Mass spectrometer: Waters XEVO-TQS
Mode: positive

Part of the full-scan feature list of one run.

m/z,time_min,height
96.660,11.56,3.5e6
279.458,11.56,2.8e6
68.113,11.56,2.7e6
531.767,11.56,2.5e6
67.601,11.56,2.2e6
67.857,11.56,2.1e6
59.601,11.56,2.0e6
67.665,11.56,2.0e6
268.065,11.58,6.1e6
267.809,11.58,5.9e6
239.967,11.58,4.6e6
240.351,11.58,4.1e6
137.175,11.58,4.0e6
136.919,11.58,3.9e6
136.791,11.58,3.9e6
136.663,11.58,3.7e6
554.680,11.58,3.2e6
137.303,11.58,3.1e6
133.207,11.58,3.0e6
67.985,11.58,2.8e6
139.415,11.58,2.6e6
151.832,11.58,2.5e6
56.273,11.58,2.4e6
67.921,11.58,2.3e6
576.890,11.58,2.0e6
279.650,11.58,2.0e6
323.686,11.58,2.0e6
83.987,11.58,1.9e6
181.018,11.60,9.2e6
180.698,11.60,7.2e6
136.407,11.60,6.0e6
268.257,11.60,4.1e6
239.647,11.60,3.4e6
137.047,11.60,3.4e6
239.839,11.60,3.3e6
123.158,11.60,2.3e6
324.966,11.60,2.2e6
136.471,11.61,4.7e6
137.111,11.61,4.0e6
268.385,11.61,3.3e6
140.183,11.61,3.1e6
147.032,11.61,3.1e6
55.696,11.61,3.1e6
140.247,11.61,2.8e6
140.311,11.61,2.6e6
540.727,11.61,2.4e6
108.821,11.61,2.3e6
181.082,11.63,8.2e6
181.146,11.63,7.3e6
267.937,11.63,6.2e6
267.553,11.63,4.8e6
180.570,11.63,4.8e6
267.745,11.63,4.7e6
267.681,11.63,4.3e6
279.842,11.63,3.3e6
117.141,11.63,2.9e6
96.020,11.63,2.5e6
563.577,11.63,2.4e6
577.850,11.63,2.2e6
95.764,11.63,2.2e6
95.700,11.63,2.1e6
180.890,11.65,8.9e6
140.119,11.65,3.5e6
140.055,11.65,3.3e6
59.793,11.65,3.1e6
554.744,11.65,3.0e6
69.586,11.65,2.5e6
240.415,11.65,2.4e6
69.650,11.65,2.3e6
181.211,11.66,7.5e6
181.339,11.66,7.2e6
267.617,11.66,4.0e6
118.549,11.66,3.8e6
239.711,11.66,3.4e6
239.903,11.66,3.3e6
576.762,11.66,2.6e6
136.535,11.66,2.6e6
563.705,11.66,2.5e6
554.872,11.66,2.2e6
180.954,11.68,8.7e6
180.762,11.68,8.1e6
180.634,11.68,5.6e6
181.403,11.68,5.4e6
268.001,11.68,4.9e6
117.205,11.68,3.8e6
181.467,11.68,3.6e6
240.287,11.68,3.4e6
240.159,11.68,3.4e6
67.793,11.68,2.7e6
164.697,11.68,2.5e6
149.080,11.68,2.4e6
108.693,11.68,2.4e6
108.949,11.68,2.3e6
240.223,11.70,3.5e6
181.531,11.70,2.5e6
109.077,11.70,2.4e6
323.686,11.70,2.2e6
181.275,11.71,6.8e6
279.970,11.71,2.8e6
576.570,11.71,2.8e6
165.017,11.71,2.6e6
280.034,11.71,2.6e6
82.963,11.71,2.3e6
324.710,11.71,2.0e6
116.821,11.73,4.0e6
240.031,11.73,3.6e6
82.707,11.73,2.4e6
109.013,11.73,2.4e6
292.963,11.73,1.9e6
124.502,11.75,3.2e6
117.013,11.75,2.8e6
146.776,11.75,2.2e6
96.148,11.75,2.1e6
577.914,11.76,4.1e6
165.209,11.76,2.5e6
495.732,11.76,2.4e6
577.722,11.76,2.4e6
165.081,11.76,2.1e6
100.116,11.78,3.0e6
89.171,11.78,2.5e6
221.086,11.78,2.4e6
100.180,11.78,2.3e6
97.236,11.80,4.5e6
607.869,11.80,2.8e6
70.098,11.80,2.6e6
176.666,11.80,2.1e6
280.098,11.80,2.0e6
578.362,11.80,1.9e6
55.824,11.81,3.6e6
798.092,11.81,2.8e6
123.030,11.81,2.1e6
147.160,11.81,2.0e6
578.042,11.83,3.5e6
576.826,11.83,2.8e6
497.844,11.83,2.5e6
608.125,11.83,2.4e6
608.189,11.85,2.6e6
563.705,11.86,2.8e6
96.020,11.86,2.7e6
531.703,11.86,2.4e6
146.648,11.86,2.3e6
151.832,11.86,2.0e6
531.831,11.88,3.2e6
279.586,11.88,2.8e6
576.954,11.88,2.8e6
280.162,11.88,2.4e6
96.084,11.88,2.0e6
88.851,11.88,1.9e6
577.850,11.90,2.9e6
607.933,11.90,2.3e6
608.317,11.90,1.9e6
540.023,11.91,4.6e6
55.888,11.91,4.5e6
116.693,11.91,3.0e6
164.761,11.91,2.6e6
451.056,11.91,2.4e6
540.599,11.91,2.4e6
109.269,11.91,2.0e6
540.279,11.93,3.8e6
540.663,11.93,3.5e6
176.730,11.93,3.3e6
110.485,11.93,3.3e6
577.210,11.93,2.6e6
82.707,11.95,2.4e6
82.835,11.95,2.3e6
96.660,11.96,3.4e6
452.976,11.96,3.1e6
578.426,11.96,3.0e6
450.672,11.96,2.0e6
58.449,11.98,2.8e6
177.242,11.98,2.7e6
89.043,11.98,2.5e6
449.200,11.98,2.3e6
165.145,11.98,2.2e6
139.415,12.00,4.9e6
83.091,12.00,3.5e6
516.853,12.00,3.0e6
578.362,12.00,2.9e6
99.860,12.00,2.4e6
517.109,12.00,2.3e6
280.034,12.00,2.2e6
80.850,12.00,2.0e6
139.735,12.01,8.2e6
534.071,12.01,7.6e6
140.119,12.01,7.3e6
139.927,12.01,7.2e6
534.199,12.01,7.0e6
99.348,12.01,5.0e6
533.687,12.01,4.2e6
288.675,12.01,3.1e6
798.028,12.01,2.8e6
100.180,12.01,2.7e6
540.727,12.01,2.7e6
323.686,12.01,2.5e6
535.223,12.01,2.5e6
88.787,12.01,2.3e6
427.630,12.01,2.2e6
533.943,12.03,7.3e6
534.007,12.03,7.2e6
534.391,12.03,7.1e6
140.055,12.03,7.1e6
534.263,12.03,6.7e6
139.671,12.03,6.7e6
533.751,12.03,6.1e6
139.479,12.03,5.7e6
534.711,12.03,3.8e6
577.914,12.03,3.6e6
288.931,12.03,3.3e6
554.744,12.03,3.2e6
534.583,12.03,3.1e6
534.647,12.03,3.0e6
534.775,12.03,2.8e6
798.412,12.03,2.8e6
533.623,12.03,2.8e6
535.031,12.03,2.5e6
453.104,12.03,2.2e6
139.799,12.05,9.4e6
139.863,12.05,9.2e6
534.135,12.05,7.5e6
289.123,12.05,4.4e6
140.311,12.05,3.5e6
288.803,12.05,3.5e6
176.858,12.05,3.2e6
289.251,12.05,3.1e6
289.187,12.05,3.1e6
132.631,12.05,3.1e6
531.703,12.05,3.0e6
427.566,12.05,2.9e6
577.978,12.05,2.6e6
516.981,12.05,2.6e6
577.338,12.05,2.5e6
453.040,12.05,2.2e6
59.601,12.05,2.1e6
533.815,12.06,7.5e6
139.991,12.06,7.3e6
533.879,12.06,7.2e6
96.596,12.06,3.3e6
134.167,12.06,2.9e6
89.107,12.06,2.6e6
119.318,12.06,2.4e6
140.247,12.08,5.9e6
139.351,12.08,4.6e6
98.324,12.08,4.5e6
534.519,12.08,3.9e6
534.903,12.08,3.4e6
288.739,12.08,3.3e6
289.059,12.08,3.1e6
798.220,12.08,2.9e6
289.379,12.08,2.7e6
498.292,12.08,2.6e6
534.839,12.08,2.6e6
167.385,12.08,2.4e6
133.847,12.08,2.3e6
194.972,12.08,2.2e6
289.315,12.08,2.2e6
534.327,12.10,6.5e6
140.183,12.10,5.6e6
534.455,12.10,5.1e6
288.995,12.10,4.3e6
132.823,12.10,3.6e6
132.759,12.10,3.3e6
578.234,12.10,3.1e6
82.899,12.10,3.0e6
517.237,12.10,2.3e6
798.348,12.10,2.3e6
535.159,12.10,2.3e6
531.639,12.10,2.0e6
139.607,12.11,7.0e6
177.050,12.11,3.0e6
221.022,12.11,2.6e6
96.148,12.11,2.3e6
139.543,12.13,6.6e6
577.722,12.13,3.0e6
56.273,12.13,3.0e6
88.979,12.13,2.8e6
102.804,12.13,2.5e6
195.164,12.13,2.5e6
148.952,12.13,2.5e6
58.257,12.13,2.3e6
132.695,12.15,4.3e6
133.143,12.15,3.8e6
99.924,12.15,3.5e6
577.786,12.15,3.0e6
555.064,12.15,2.9e6
516.917,12.15,2.3e6
103.124,12.15,2.0e6
117.077,12.16,3.5e6
563.833,12.16,2.8e6
83.219,12.16,2.3e6
578.170,12.18,3.9e6
132.567,12.18,3.7e6
55.696,12.18,3.4e6
495.732,12.18,3.2e6
798.284,12.18,2.9e6
280.162,12.18,2.2e6
117.205,12.20,3.8e6
576.890,12.20,3.1e6
540.471,12.21,4.2e6
116.757,12.21,3.2e6
554.872,12.21,3.1e6
176.922,12.21,2.6e6
577.274,12.21,2.5e6
100.116,12.21,2.4e6
59.921,12.21,2.2e6
133.911,12.21,2.2e6
555.000,12.23,4.1e6
116.885,12.23,3.3e6
100.244,12.23,2.8e6
496.564,12.23,2.6e6
577.146,12.25,3.9e6
374.186,12.25,3.7e6
177.114,12.25,3.2e6
118.613,12.25,3.0e6
209.117,12.25,2.8e6
325.030,12.25,2.5e6
288.803,12.25,2.1e6
540.727,12.26,4.2e6
125.334,12.26,3.4e6
531.831,12.26,3.1e6
117.269,12.26,3.1e6
177.178,12.26,2.9e6
555.128,12.26,2.5e6
80.978,12.28,2.9e6
99.988,12.28,2.7e6
99.668,12.28,2.5e6
102.932,12.28,2.4e6
176.666,12.30,2.8e6
563.769,12.30,2.8e6
373.994,12.31,2.7e6
119.318,12.31,2.6e6
116.821,12.31,2.5e6
103.060,12.31,2.4e6
279.394,12.33,4.0e6
539.895,12.33,3.9e6
540.599,12.33,3.4e6
146.904,12.33,3.0e6
89.171,12.33,2.9e6
122.966,12.35,3.8e6
123.222,12.35,3.3e6
164.697,12.35,3.0e6
122.838,12.36,3.5e6
122.710,12.36,3.3e6
100.052,12.36,2.9e6
577.210,12.36,2.8e6
554.744,12.36,2.8e6
317.029,12.36,2.1e6
539.703,12.36,2.1e6
96.916,12.38,4.1e6
83.091,12.38,2.1e6
118.742,12.40,3.2e6
124.566,12.40,2.7e6
280.034,12.40,2.7e6
134.807,12.40,2.5e6
101.716,12.41,4.9e6
59.665,12.41,2.7e6
316.005,12.43,9.0e6
102.164,12.43,6.1e6
101.780,12.43,6.0e6
306.148,12.43,4.7e6
138.647,12.43,3.1e6
426.670,12.43,2.8e6
316.901,12.43,2.7e6
279.458,12.43,2.6e6
58.257,12.43,2.6e6
427.758,12.43,2.4e6
316.325,12.45,8.5e6
101.652,12.45,5.4e6
540.151,12.45,4.7e6
176.730,12.45,3.6e6
57.873,12.45,3.2e6
374.058,12.45,2.9e6
531.831,12.45,2.4e6
101.972,12.47,5.6e6
153.368,12.47,4.5e6
135.639,12.47,3.9e6
280.610,12.47,3.7e6
280.738,12.47,3.6e6
563.769,12.47,3.4e6
122.902,12.47,3.3e6
316.581,12.47,2.8e6
57.745,12.47,2.7e6
146.968,12.47,2.6e6
88.787,12.47,2.4e6
541.111,12.47,2.3e6
108.757,12.47,2.3e6
315.877,12.48,8.9e6
316.197,12.48,8.8e6
101.908,12.48,6.7e6
316.389,12.48,6.1e6
102.100,12.48,5.3e6
102.228,12.48,4.8e6
305.572,12.48,4.0e6
209.053,12.48,3.6e6
103.188,12.48,2.9e6
317.221,12.48,2.7e6
316.261,12.50,9.1e6
315.813,12.50,8.7e6
315.685,12.50,7.1e6
223.006,12.50,3.0e6
577.402,12.50,2.7e6
